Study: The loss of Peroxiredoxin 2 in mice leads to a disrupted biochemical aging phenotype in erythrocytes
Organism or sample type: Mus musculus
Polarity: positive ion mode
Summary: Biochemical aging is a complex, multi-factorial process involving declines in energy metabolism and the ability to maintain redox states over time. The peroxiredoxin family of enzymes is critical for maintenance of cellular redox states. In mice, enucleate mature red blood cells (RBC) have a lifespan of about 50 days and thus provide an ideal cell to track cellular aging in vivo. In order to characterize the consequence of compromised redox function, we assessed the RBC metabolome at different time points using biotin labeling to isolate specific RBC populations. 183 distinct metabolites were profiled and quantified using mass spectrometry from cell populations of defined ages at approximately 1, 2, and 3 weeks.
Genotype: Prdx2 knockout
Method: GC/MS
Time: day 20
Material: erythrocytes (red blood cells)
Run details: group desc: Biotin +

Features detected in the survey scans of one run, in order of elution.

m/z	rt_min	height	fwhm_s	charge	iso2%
206.6	5.34	1.4e5	2	-	-
77.9	5.37	6.7e4	2	-	-
190.1	5.37	7.4e4	1	-	-
144.2	5.38	2.7e5	1	-	-
188.1	5.38	2.4e5	2	1	-
202.2	5.38	1.1e5	1	1	-
146.1	5.38	9.8e4	2	-	-
146.4	5.39	1.4e5	2	-	-
241.1	5.39	2.8e5	1	1	-
133.2	5.39	9.4e4	2	-	-
163.2	5.39	7.7e4	1	-	-
119.1	5.39	7.3e4	2	-	-
66.1	5.40	7.2e4	2	-	-
204.0	5.42	7.8e4	2	-	-
148.1	5.42	1.9e5	2	-	-
261.2	5.42	1.5e5	1	-	-
149.1	5.42	1.1e5	2	-	-
171.2	5.42	1.0e5	1	-	-
276.3	5.42	1.0e5	1	1	-
132.1	5.42	1.0e5	1	-	-
145.0	5.42	7.4e4	2	-	-
340.0	5.42	7.1e4	2	-	-
335.7	5.42	2.9e5	1	-	-
232.1	5.42	2.9e5	1	1	-
208.1	5.42	2.7e5	2	-	-
131.2	5.42	2.4e5	1	-	-
133.0	5.42	2.2e5	2	-	-
188.2	5.42	2.2e5	2	-	-
159.1	5.42	2.2e5	1	-	-
144.1	5.42	2.2e5	1	-	-
69.0	5.42	2.1e5	2	-	-
116.0	5.42	1.8e5	2	-	-
59.1	5.42	1.8e5	2	-	-
224.1	5.42	1.6e5	1	-	-
130.2	5.42	1.6e5	1	-	-
247.3	5.42	1.5e5	2	-	-
189.1	5.42	1.5e5	1	-	-
168.3	5.42	1.4e5	1	-	-
115.0	5.42	1.2e5	2	-	-
219.3	5.42	1.2e5	1	-	-
295.0	5.42	1.1e5	1	-	-
150.0	5.42	1.1e5	2	-	-
193.3	5.42	1.1e5	2	-	-
246.0	5.42	1.1e5	1	-	-
174.2	5.42	1.1e5	2	-	-
117.2	5.42	1.0e5	2	-	-
154.7	5.42	1.0e5	2	-	-
245.1	5.42	9.7e4	2	-	-
78.1	5.42	8.9e4	1	-	-
151.9	5.42	8.7e4	2	-	-
227.1	5.42	8.5e4	2	-	-
177.1	5.42	8.5e4	1	-	-
298.2	5.42	8.1e4	1	-	-
251.2	5.42	7.1e4	2	-	-
173.1	5.42	6.5e4	1	-	-
220.1	5.43	2.9e5	1	-	-
191.2	5.43	2.7e5	2	-	-
226.1	5.43	2.6e5	1	-	-
205.2	5.43	2.6e5	1	-	-
209.2	5.43	2.4e5	1	1	16
129.8	5.43	1.8e5	2	-	-
206.1	5.43	1.8e5	2	-	-
167.9	5.43	1.6e5	1	-	-
155.1	5.43	1.6e5	1	-	-
100.1	5.43	1.6e5	1	-	-
252.3	5.43	1.3e5	1	-	-
102.0	5.43	1.2e5	2	-	-
158.2	5.43	9.8e4	2	-	-
340.3	5.43	8.7e4	2	-	-
195.2	5.43	7.6e4	2	-	-
341.1	5.43	7.3e4	2	-	-
145.9	5.43	1.4e5	2	-	-
191.8	5.43	9.0e4	3	-	-
56.1	5.45	2.0e5	2	-	-
71.1	5.46	2.7e5	3	-	-
70.1	5.46	2.1e5	2	-	-
99.2	5.46	1.4e5	3	-	-
112.2	5.46	7.5e4	2	-	-
96.9	5.46	7.1e4	1	-	-
83.8	5.46	1.1e5	2	-	-
57.1	5.46	8.3e4	2	-	-
84.2	5.47	1.6e5	2	-	-
86.2	5.47	1.5e5	2	-	-
100.1	5.47	1.4e5	1	-	-
98.1	5.47	8.4e4	2	-	-
96.1	5.47	7.2e4	3	-	-
211.2	5.49	1.2e5	1	1	5
281.1	5.49	2.7e5	1	1	25
132.8	5.49	6.5e4	3	-	-
265.2	5.50	6.8e4	1	-	-
206.5	5.52	1.3e5	3	-	-
145.5	5.52	6.7e4	2	-	-
266.9	5.52	6.5e4	2	-	-
114.0	5.53	9.3e4	2	-	-
84.2	5.54	1.4e5	2	-	-
86.1	5.54	7.9e4	3	-	-
83.5	5.54	7.4e4	1	-	-
392.2	5.55	2.4e5	2	1	16
120.1	5.56	8.2e4	3	1	-
391.3	5.56	7.1e4	2	-	-
132.8	5.56	1.2e5	2	-	-
142.4	5.56	7.8e4	1	-	-
203.9	5.56	7.2e4	2	-	-
150.1	5.56	6.8e4	1	-	-
340.2	5.56	6.8e4	1	-	-
192.1	5.56	2.4e5	2	-	-
189.1	5.56	2.4e5	1	-	-
219.0	5.56	2.3e5	1	-	-
188.2	5.56	2.3e5	1	-	-
59.2	5.56	1.5e5	1	-	-
117.2	5.56	1.2e5	1	-	-
71.1	5.56	1.1e5	1	-	-
247.0	5.56	1.0e5	2	-	-
218.1	5.56	1.0e5	2	-	-
232.0	5.56	1.0e5	1	-	-
145.2	5.56	1.0e5	1	-	-
70.1	5.56	9.4e4	2	-	-
103.1	5.56	9.0e4	2	-	-
177.1	5.56	8.1e4	2	-	-
99.3	5.56	7.0e4	1	-	-
172.2	5.56	6.6e4	1	-	-
194.3	5.56	6.5e4	2	-	-
100.2	5.57	2.9e5	2	-	-
252.1	5.57	2.5e5	1	1	13
133.2	5.57	2.2e5	1	1	22
193.1	5.57	2.2e5	1	-	-
151.2	5.57	1.7e5	2	1	15
190.1	5.57	1.3e5	1	-	-
216.4	5.57	1.2e5	1	-	-
149.1	5.57	1.1e5	1	-	-
132.2	5.57	1.1e5	1	-	-
211.1	5.57	9.9e4	1	1	-
174.2	5.57	9.4e4	1	-	-
115.0	5.57	7.6e4	1	-	-
232.4	5.57	7.1e4	2	-	-
119.1	5.57	7.0e4	2	-	-
390.1	5.57	6.8e4	1	-	-
96.0	5.57	6.5e4	2	-	-
146.4	5.57	1.7e5	2	-	-
131.1	5.57	1.5e5	1	-	-
145.7	5.57	8.3e4	2	-	-
150.9	5.57	8.2e4	3	-	-
58.2	5.57	8.0e4	2	-	-
170.1	5.62	7.2e4	3	-	-
186.2	5.62	1.1e5	1	-	-
56.0	5.63	1.4e5	2	-	-
196.8	5.63	7.7e4	1	-	-
241.9	5.63	9.5e4	2	-	-
209.2	5.63	8.5e4	3	-	-
193.1	5.64	2.3e5	1	-	-
243.2	5.64	2.0e5	1	1	12
176.2	5.64	1.8e5	1	-	-
168.1	5.64	1.3e5	1	1	-
145.3	5.64	1.3e5	1	-	-
102.2	5.64	1.3e5	1	-	-
222.2	5.64	1.0e5	1	-	-
242.2	5.64	1.0e5	2	-	-
115.1	5.64	9.6e4	1	-	-
134.1	5.64	9.3e4	1	-	-
130.2	5.64	9.0e4	1	-	-
267.2	5.64	8.7e4	2	-	-
187.8	5.64	7.7e4	2	-	-
101.2	5.64	7.5e4	2	-	-
132.0	5.64	7.2e4	1	-	-
158.2	5.64	6.7e4	2	-	-
133.2	5.64	3.0e5	1	-	-
131.1	5.64	2.8e5	1	-	-
100.0	5.64	2.6e5	1	-	-
221.2	5.64	2.5e5	1	-	-
266.2	5.64	2.2e5	1	-	-
191.1	5.64	2.1e5	1	-	-
71.1	5.64	2.0e5	1	-	-
175.1	5.64	1.8e5	1	-	-
76.1	5.64	1.5e5	3	-	-
58.1	5.64	1.5e5	1	-	-
117.0	5.64	1.4e5	1	-	-
150.1	5.64	1.3e5	1	-	-
59.2	5.64	1.3e5	1	-	-
158.0	5.64	1.2e5	2	-	-
178.1	5.64	1.1e5	1	1	-
206.2	5.64	1.0e5	2	-	-
159.2	5.64	9.5e4	1	-	-
180.1	5.64	9.5e4	1	-	-
135.0	5.64	9.4e4	1	-	-
66.0	5.64	9.2e4	1	-	-
194.2	5.64	8.1e4	2	-	-
132.5	5.64	8.0e4	2	-	-
119.1	5.64	7.8e4	1	-	-
118.0	5.64	7.8e4	1	-	-
120.1	5.64	7.5e4	4	-	-
223.2	5.64	7.1e4	1	-	-
87.0	5.64	7.1e4	1	-	-
195.2	5.64	6.4e4	1	-	-
283.3	5.64	8.2e4	1	-	-
70.1	5.64	8.2e4	2	-	-
282.2	5.65	2.0e5	1	1	16
69.3	5.65	9.1e4	2	-	-
57.1	5.65	1.1e5	1	-	-
68.2	5.66	6.9e4	4	-	-
206.6	5.67	1.4e5	1	-	-
